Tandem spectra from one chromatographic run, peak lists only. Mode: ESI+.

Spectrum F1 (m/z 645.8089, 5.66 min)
dominant [over 25%]: 108.082	115.071	117.087	137.105	166.124	175.131	233.173	643.464 | intermediate [5 to 25%]: 87.039	99.075	157.122	291.213	337.104	425.312

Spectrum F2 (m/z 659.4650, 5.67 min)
dominant [over 25%]: 117.087	157.102	175.129	186.123	215.145	233.176	244.165	380.247	409.269	438.793	467.315	505.333	657.492	659.474

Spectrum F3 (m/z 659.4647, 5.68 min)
dominant [over 25%]: 117.087	157.101	175.130	186.123	215.143	244.164	247.826	273.187	380.250	409.266	438.288	438.789	657.490	659.463

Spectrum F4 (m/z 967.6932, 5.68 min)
dominant [over 25%]: 967.688 | intermediate [5 to 25%]: 117.087	175.131 | minor [up to 5%]: 99.076	101.091	137.105	157.119	204.154	233.173	262.196	291.214	349.265	963.732	965.667

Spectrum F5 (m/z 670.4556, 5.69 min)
dominant [over 25%]: 667.452	667.791	668.120	668.454	670.456 | intermediate [5 to 25%]: 108.080	145.120	365.134	667.117	668.537	668.795 | minor [up to 5%]: 233.174	255.235	666.774

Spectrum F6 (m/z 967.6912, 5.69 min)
dominant [over 25%]: 967.689 | minor [up to 5%]: 101.092	108.082	115.072	117.087	157.120	175.131	195.148	204.155	233.174	262.196	291.215	349.257	963.736

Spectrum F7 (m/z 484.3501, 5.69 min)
dominant [over 25%]: 81.026	115.106	173.153	231.192 | intermediate [5 to 25%]: 117.086	185.135	209.119	214.159	232.199	289.231	369.262	429.275	481.361	482.387

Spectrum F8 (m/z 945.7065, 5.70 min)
dominant [over 25%]: 115.107	173.151	231.193 | intermediate [5 to 25%]: 101.091	117.088	174.156	175.132	233.178	249.203	289.236	347.278	942.649	943.658	945.697

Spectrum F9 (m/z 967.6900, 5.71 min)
dominant [over 25%]: 967.689 | minor [up to 5%]: 101.092	115.069	117.087	137.104	157.120	175.132	195.147	204.154	233.174	262.196	291.215	349.259	963.740

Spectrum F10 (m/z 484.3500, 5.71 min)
dominant [over 25%]: 81.025	115.108	117.088	173.152	185.132	214.157	231.194 | intermediate [5 to 25%]: 175.128	243.179	289.234	369.262	429.279	481.370	482.426

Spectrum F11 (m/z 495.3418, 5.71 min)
dominant [over 25%]: 495.340 | minor [up to 5%]: 81.026	85.026	109.065	162.988	209.118	243.175	466.066	492.387	492.432	493.351	493.425

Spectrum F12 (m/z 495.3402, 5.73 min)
dominant [over 25%]: 495.341 | intermediate [5 to 25%]: 493.422 | minor [up to 5%]: 177.088	185.135	205.095	210.116	214.154	221.110	280.269	298.280	328.246	459.314	478.340	493.352

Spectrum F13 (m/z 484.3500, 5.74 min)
dominant [over 25%]: 81.026	115.108	117.086	173.152	185.132	481.362 | intermediate [5 to 25%]: 214.153	231.193	233.178	289.233	371.247	427.299	482.373	482.414

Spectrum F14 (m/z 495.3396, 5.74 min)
dominant [over 25%]: 495.340 | intermediate [5 to 25%]: 493.348	493.425 | minor [up to 5%]: 117.083	133.101	173.150	178.108	207.002	252.165	298.271	413.300	417.246	492.836	493.265

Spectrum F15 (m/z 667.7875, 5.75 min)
dominant [over 25%]: 667.789 | intermediate [5 to 25%]: 117.088	233.176	665.442	665.532 | minor [up to 5%]: 115.070	157.120	175.130	409.274	415.225	621.428	664.462	665.801	666.150

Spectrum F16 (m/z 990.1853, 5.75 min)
dominant [over 25%]: 990.187 | intermediate [5 to 25%]: 987.706 | minor [up to 5%]: 117.088	485.250	505.332	563.373	621.420	679.464	795.544	853.581	987.206	988.219	988.594	988.676

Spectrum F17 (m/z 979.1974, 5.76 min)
dominant [over 25%]: 117.087	186.123	215.145	244.166	273.187	302.208	331.231	505.332	621.420	679.462	737.508	795.545	853.588	975.711

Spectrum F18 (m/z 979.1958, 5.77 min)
dominant [over 25%]: 117.088	175.131	186.123	233.174	244.166	273.187	447.299	563.381	621.419	679.462	737.501	795.542	853.586	911.626

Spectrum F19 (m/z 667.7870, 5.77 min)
dominant [over 25%]: 667.789 | intermediate [5 to 25%]: 115.072	117.087	175.130	193.771	233.172	664.474	665.464	665.508 | minor [up to 5%]: 99.076	215.141	267.177	409.266	447.305

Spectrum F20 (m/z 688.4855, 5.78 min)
dominant [over 25%]: 99.076	115.070	117.086	175.132	186.123	215.148	233.174	244.167	255.229	273.186	505.332	685.479	686.455	686.948

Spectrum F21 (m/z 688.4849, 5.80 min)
dominant [over 25%]: 117.088	186.125	215.144	233.180	685.478	686.449	686.950 | intermediate [5 to 25%]: 244.163	273.189	389.249	447.293	503.321	621.417	685.521

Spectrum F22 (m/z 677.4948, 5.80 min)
dominant [over 25%]: 175.131	204.149	233.173	255.230	337.106	365.136 | intermediate [5 to 25%]: 99.075	108.082	115.071	117.089	137.103	157.118	366.140	675.451

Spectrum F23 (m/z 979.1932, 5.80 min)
dominant [over 25%]: 117.087	175.131	186.123	233.174	244.165	273.186	302.209	331.229	505.336	563.375	621.418	679.462	737.504	853.587

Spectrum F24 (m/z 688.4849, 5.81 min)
dominant [over 25%]: 115.071	117.087	157.100	175.131	186.123	215.144	233.176	244.166	273.185	447.293	505.337	685.480	686.450	686.949

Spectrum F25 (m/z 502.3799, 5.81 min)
dominant [over 25%]: 115.109	117.088	175.132 | intermediate [5 to 25%]: 101.092	108.079	118.092	173.149	176.133	233.169	291.217	299.258	499.373	499.410	500.387

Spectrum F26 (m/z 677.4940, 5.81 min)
dominant [over 25%]: 337.106	365.136	366.141 | intermediate [5 to 25%]: 87.038	108.081	115.071	117.088	137.102	157.120	166.124	175.129	204.151	255.231	675.495

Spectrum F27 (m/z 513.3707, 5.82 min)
dominant [over 25%]: 81.026	115.108	117.088	173.151	185.133	214.155	231.196 | intermediate [5 to 25%]: 101.092	175.130	233.173	243.176	289.239	371.244	429.279

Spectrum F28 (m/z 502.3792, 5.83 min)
dominant [over 25%]: 115.109	117.087	175.130 | intermediate [5 to 25%]: 77.052	101.093	115.071	118.088	173.151	176.133	233.174	291.222	499.390 | minor [up to 5%]: 174.146	313.274

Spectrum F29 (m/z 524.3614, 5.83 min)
dominant [over 25%]: 524.361 | minor [up to 5%]: 81.026	115.107	117.088	173.155	191.151	237.143	243.177	313.292	383.310	506.451	521.380	522.374	522.594

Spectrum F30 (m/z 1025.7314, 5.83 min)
dominant [over 25%]: 1025.731 | minor [up to 5%]: 173.151	1021.770	1022.782

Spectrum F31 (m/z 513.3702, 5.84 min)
dominant [over 25%]: 81.026	115.107	117.088	173.151	185.133	214.154	231.195 | intermediate [5 to 25%]: 174.154	175.129	233.174	243.175	369.261	429.278	513.371

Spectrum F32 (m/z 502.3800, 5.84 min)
dominant [over 25%]: 115.108	117.088	173.153	175.131 | intermediate [5 to 25%]: 99.076	101.091	108.080	115.072	116.109	118.092	176.136	233.172	234.180	427.338

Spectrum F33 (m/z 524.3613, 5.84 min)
dominant [over 25%]: 524.361 | minor [up to 5%]: 115.112	117.088	173.151	185.134	214.154	383.328	521.382	522.597

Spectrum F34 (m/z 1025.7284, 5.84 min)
dominant [over 25%]: 1025.731 | minor [up to 5%]: 1021.771	1022.774

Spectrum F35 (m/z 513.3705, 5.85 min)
dominant [over 25%]: 81.026	115.109	117.087	173.151	185.133	214.155 | intermediate [5 to 25%]: 101.091	116.112	175.132	231.196	233.174	289.238	369.258	429.278

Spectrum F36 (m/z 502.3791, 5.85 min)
dominant [over 25%]: 115.108	117.088	173.152	175.130 | intermediate [5 to 25%]: 87.037	99.076	101.092	115.071	118.090	137.104	233.174	291.216 | minor [up to 5%]: 174.145	176.137

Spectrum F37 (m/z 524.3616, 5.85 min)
dominant [over 25%]: 524.362 | minor [up to 5%]: 77.057	81.029	115.107	173.152	185.135	214.152	301.227	522.389	522.601

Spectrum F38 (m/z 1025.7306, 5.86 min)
dominant [over 25%]: 1025.731 | minor [up to 5%]: 1021.778	1022.785	1023.702

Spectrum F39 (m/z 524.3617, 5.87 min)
dominant [over 25%]: 524.362 | minor [up to 5%]: 99.037	115.110	117.090	149.059	165.127	185.131	277.212	521.379	522.368	522.596

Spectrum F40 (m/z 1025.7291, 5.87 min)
dominant [over 25%]: 1025.732 | minor [up to 5%]: 157.119	1021.639	1021.768	1023.728

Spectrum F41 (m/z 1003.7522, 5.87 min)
dominant [over 25%]: 115.109	173.151	231.196 | intermediate [5 to 25%]: 117.084	174.159	175.131	233.174	249.206	289.239	347.279	365.285	405.327	1001.717	1003.740

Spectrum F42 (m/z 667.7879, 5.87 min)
dominant [over 25%]: 667.788 | intermediate [5 to 25%]: 108.083	117.087	175.131	233.172	665.528 | minor [up to 5%]: 99.075	195.146	273.189	447.297	467.309	665.403	665.432	665.488

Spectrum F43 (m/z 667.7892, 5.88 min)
dominant [over 25%]: 667.790 | intermediate [5 to 25%]: 117.087	175.132	665.528 | minor [up to 5%]: 99.075	108.082	115.071	137.105	157.119	213.786	233.175	267.178	621.412	665.457

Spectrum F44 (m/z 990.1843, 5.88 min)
dominant [over 25%]: 990.185 | intermediate [5 to 25%]: 987.705 | minor [up to 5%]: 157.119	302.209	505.341	621.427	679.461	737.506	738.510	795.553	853.580	987.211	988.209	988.631

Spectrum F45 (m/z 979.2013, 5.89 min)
dominant [over 25%]: 117.087	157.120	175.131	186.121	215.145	244.165	273.186	302.209	389.261	447.295	621.419	679.459	737.500	795.543

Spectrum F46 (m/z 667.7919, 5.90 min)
dominant [over 25%]: 667.788 | intermediate [5 to 25%]: 175.131	233.176	665.535 | minor [up to 5%]: 117.087	157.118	166.125	267.183	325.211	467.308	525.346	621.415	664.474	665.448

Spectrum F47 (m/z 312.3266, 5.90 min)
dominant [over 25%]: 312.329 | intermediate [5 to 25%]: 128.030	149.056	158.956	161.091	192.066	310.307	310.345 | minor [up to 5%]: 83.080	99.036	123.040	225.047	237.107	273.186

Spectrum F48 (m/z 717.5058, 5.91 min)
dominant [over 25%]: 101.091	117.089	157.101	175.131	186.122	215.143	233.174	244.167	273.183	505.328	621.420	715.521	717.499 | intermediate [5 to 25%]: 115.072

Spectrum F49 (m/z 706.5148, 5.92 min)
dominant [over 25%]: 108.081	115.072	117.087	137.105	166.127	175.131	195.144	204.154	233.171	291.219	365.139	366.136	702.954	703.461

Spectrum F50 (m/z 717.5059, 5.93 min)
dominant [over 25%]: 117.086	157.101	175.135	185.118	186.124	215.144	233.172	244.165	273.187	389.250	447.293	563.382	621.421	715.529

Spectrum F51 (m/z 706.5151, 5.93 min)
dominant [over 25%]: 108.081	115.072	117.087	137.105	166.127	175.131	204.153	233.174	262.197	365.135	702.951	703.456 | intermediate [5 to 25%]: 87.038	99.077

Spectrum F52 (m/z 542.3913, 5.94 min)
dominant [over 25%]: 81.027	115.109	117.088	173.153	185.133	214.156 | intermediate [5 to 25%]: 174.157	231.195	232.204	233.177	243.171	371.243	427.310	461.267

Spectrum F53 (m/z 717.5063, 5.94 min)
dominant [over 25%]: 99.075	117.088	175.132	186.122	215.145	233.173	273.185	302.210	331.217	389.251	447.296	505.334	563.373	715.532

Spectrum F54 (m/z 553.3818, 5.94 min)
dominant [over 25%]: 553.383 | intermediate [5 to 25%]: 471.365	550.628	551.631 | minor [up to 5%]: 115.108	173.116	173.152	185.131	214.152	295.224	472.371	550.402	551.407	551.469

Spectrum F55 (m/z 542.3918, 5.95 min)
dominant [over 25%]: 81.026	115.108	117.087	173.151	175.132	185.132	214.155	231.195	243.176 | intermediate [5 to 25%]: 174.155	233.175	272.197	289.239	429.279

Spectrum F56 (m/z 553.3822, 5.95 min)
dominant [over 25%]: 553.383 | intermediate [5 to 25%]: 471.368	550.629	551.634 | minor [up to 5%]: 115.109	173.152	214.151	231.200	309.272	472.372	550.904	551.413	551.467

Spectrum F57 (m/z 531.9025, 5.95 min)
dominant [over 25%]: 115.108	117.087	173.151	175.131	233.174 | intermediate [5 to 25%]: 99.076	101.093	115.073	118.089	135.097	174.153	176.134	291.215	449.391

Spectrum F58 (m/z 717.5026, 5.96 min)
dominant [over 25%]: 115.070	117.086	157.101	175.131	186.126	215.145	233.173	273.188	302.213	447.294	503.324	713.976	714.478	715.521

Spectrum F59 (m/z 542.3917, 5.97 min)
dominant [over 25%]: 81.026	115.108	117.087	173.152	185.133	214.155	231.196 | intermediate [5 to 25%]: 101.091	175.130	233.173	243.175	272.199	289.239	371.243

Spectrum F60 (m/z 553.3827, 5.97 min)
dominant [over 25%]: 553.382 | intermediate [5 to 25%]: 471.365	550.629 | minor [up to 5%]: 115.108	173.152	214.158	472.372	550.399	550.902	551.398	551.467	551.634

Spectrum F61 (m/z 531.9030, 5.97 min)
dominant [over 25%]: 115.108	117.087	173.151	175.131	233.173 | intermediate [5 to 25%]: 99.076	115.072	118.090	157.120	176.136	234.177	291.219	349.258	449.386

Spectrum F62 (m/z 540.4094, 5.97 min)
dominant [over 25%]: 81.026	115.108	117.087	173.151	185.132	214.155	282.280 | intermediate [5 to 25%]: 175.131	231.195	233.175	243.176	299.305	537.537	538.537

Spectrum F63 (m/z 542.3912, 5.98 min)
dominant [over 25%]: 81.025	115.107	117.087	173.152	185.133	214.154	231.196 | intermediate [5 to 25%]: 101.091	174.154	175.131	233.172	243.176	272.196	429.283

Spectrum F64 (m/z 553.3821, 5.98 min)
dominant [over 25%]: 553.382 | intermediate [5 to 25%]: 471.365	550.629 | minor [up to 5%]: 81.025	115.107	173.154	214.154	472.364	551.402	551.460	551.632

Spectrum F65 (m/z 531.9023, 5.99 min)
dominant [over 25%]: 115.108	117.087	173.152	175.131 | intermediate [5 to 25%]: 99.076	101.092	115.072	118.091	176.134	233.173	291.215	449.388 | minor [up to 5%]: 157.118	174.145

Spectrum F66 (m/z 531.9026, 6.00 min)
dominant [over 25%]: 115.108	117.087	173.153	175.130 | intermediate [5 to 25%]: 99.075	101.092	115.071	118.092	176.133	233.171	291.218	449.386 | minor [up to 5%]: 174.145	234.179

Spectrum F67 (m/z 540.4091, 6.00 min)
dominant [over 25%]: 81.026	115.108	117.087	173.152	185.133	214.154	231.196	282.280	299.305	537.536	538.537 | intermediate [5 to 25%]: 243.174	281.298	283.281

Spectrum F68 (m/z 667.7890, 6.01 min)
dominant [over 25%]: 665.537	667.789 | intermediate [5 to 25%]: 87.037	101.091	108.083	115.070	117.087	137.104	166.126	175.131	233.173 | minor [up to 5%]: 99.074	157.120	389.249

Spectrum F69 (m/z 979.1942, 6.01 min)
dominant [over 25%]: 117.088	175.131	186.123	215.143	273.187	302.208	447.298	563.378	621.414	679.459	737.502	795.540	975.731	976.734

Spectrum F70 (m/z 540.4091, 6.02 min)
dominant [over 25%]: 81.027	115.108	173.153	185.133	281.297	282.279	299.305	537.537	538.541 | intermediate [5 to 25%]: 117.087	214.154	231.196	283.283	300.309

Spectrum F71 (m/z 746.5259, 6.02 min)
dominant [over 25%]: 157.100	186.122	244.168	273.187	742.595	743.582	744.575 | intermediate [5 to 25%]: 117.086	175.131	233.173	291.219	331.207	447.292	505.339

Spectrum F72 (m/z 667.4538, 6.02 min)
dominant [over 25%]: 665.529	667.453 | intermediate [5 to 25%]: 87.040	99.074	101.095	108.080	115.072	117.087	166.125	175.130	233.175	389.246	525.352	665.446

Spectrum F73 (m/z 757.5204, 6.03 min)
dominant [over 25%]: 755.589	757.515 | intermediate [5 to 25%]: 166.122	175.129	233.170	754.503	755.515 | minor [up to 5%]: 117.085	215.145	397.410	407.299	753.587	754.008	754.453

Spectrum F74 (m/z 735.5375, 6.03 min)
dominant [over 25%]: 108.083	117.087	137.101	166.124	175.129	195.148	204.154	233.172	255.235	262.199	283.261	732.557	733.476	733.530

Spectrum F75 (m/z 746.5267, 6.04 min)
dominant [over 25%]: 81.026	99.075	117.088	157.121	186.125	215.144	244.170	273.186	302.206	331.226	389.259	621.412	742.588	743.585

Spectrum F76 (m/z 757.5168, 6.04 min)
dominant [over 25%]: 757.515 | intermediate [5 to 25%]: 755.037	755.601 | minor [up to 5%]: 99.077	115.070	117.085	137.102	175.133	337.095	397.383	505.336	753.570	754.578	756.011

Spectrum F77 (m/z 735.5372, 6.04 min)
dominant [over 25%]: 87.039	108.082	115.071	117.087	137.104	175.133	204.153	233.177	291.212	732.571	733.527 | intermediate [5 to 25%]: 99.076	227.193	255.227

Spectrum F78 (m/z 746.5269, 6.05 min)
dominant [over 25%]: 115.071	117.088	157.102	157.119	175.129	186.123	215.143	244.165	273.186	302.208	447.290	679.463	742.594	743.598

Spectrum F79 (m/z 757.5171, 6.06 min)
dominant [over 25%]: 757.520 | intermediate [5 to 25%]: 117.086	175.131	755.552	755.599 | minor [up to 5%]: 115.070	186.118	204.151	215.140	255.224	281.248	331.226	754.493	755.043

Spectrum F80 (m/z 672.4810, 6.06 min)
dominant [over 25%]: 108.082	115.071	117.086	166.126	175.130	186.123	195.147	215.148	233.172	291.215	505.335	563.369	668.790	669.125

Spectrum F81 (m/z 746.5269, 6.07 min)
dominant [over 25%]: 81.026	117.087	157.101	175.131	186.123	215.144	233.172	244.165	273.185	302.204	447.294	505.339	742.586	743.582

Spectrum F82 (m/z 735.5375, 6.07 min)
dominant [over 25%]: 108.081	115.072	117.086	137.103	157.118	166.125	175.131	204.154	233.173	262.194	291.216	367.270 | intermediate [5 to 25%]: 101.090	255.230

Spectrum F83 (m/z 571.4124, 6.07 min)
dominant [over 25%]: 81.025	115.109	117.088	173.150	175.127	185.131	214.152	243.175	272.197	427.299 | intermediate [5 to 25%]: 101.092	289.234	493.414	503.360

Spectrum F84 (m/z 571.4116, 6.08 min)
dominant [over 25%]: 81.026	115.108	117.086	173.152	185.133	214.154	231.196	243.175 | intermediate [5 to 25%]: 133.082	174.153	175.132	233.172	272.199	289.237

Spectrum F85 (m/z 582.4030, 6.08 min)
dominant [over 25%]: 582.403 | minor [up to 5%]: 115.105	173.151	185.137	186.124	214.153	231.198	243.174	255.233	267.147	579.961	580.387	580.426

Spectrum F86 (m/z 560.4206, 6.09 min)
dominant [over 25%]: 115.108	117.087	173.152	175.131 | intermediate [5 to 25%]: 99.075	101.092	115.073	116.114	118.090	174.154	176.134	233.178	291.218	557.441

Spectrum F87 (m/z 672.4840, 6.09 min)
dominant [over 25%]: 101.092	108.082	117.087	137.103	175.130	186.127	215.151	233.176	447.290	505.335	621.418	669.520 | intermediate [5 to 25%]: 87.040	331.217

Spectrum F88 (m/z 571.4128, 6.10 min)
dominant [over 25%]: 81.026	115.108	117.087	173.151	185.133	214.155	231.195	243.176 | intermediate [5 to 25%]: 101.091	116.112	175.131	233.175	289.240	371.236

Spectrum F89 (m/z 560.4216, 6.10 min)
dominant [over 25%]: 115.107	117.087	173.151	175.131	233.173 | intermediate [5 to 25%]: 99.077	101.092	115.072	174.154	234.178	291.214	560.422 | minor [up to 5%]: 137.106	176.130

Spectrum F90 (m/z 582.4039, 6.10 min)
dominant [over 25%]: 582.403 | minor [up to 5%]: 115.109	173.150	185.133	214.152	231.189	243.171	272.195	580.443

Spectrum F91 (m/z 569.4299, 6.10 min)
dominant [over 25%]: 81.026	115.108	117.088	173.152	175.130	185.134	214.154	231.196	243.176 | intermediate [5 to 25%]: 116.111	174.154	233.174	272.197	429.286

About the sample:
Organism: Homo sapiens
Mass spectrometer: maXis
Sample: clinical group: healthy; material: skin
Data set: DrugMetabolism
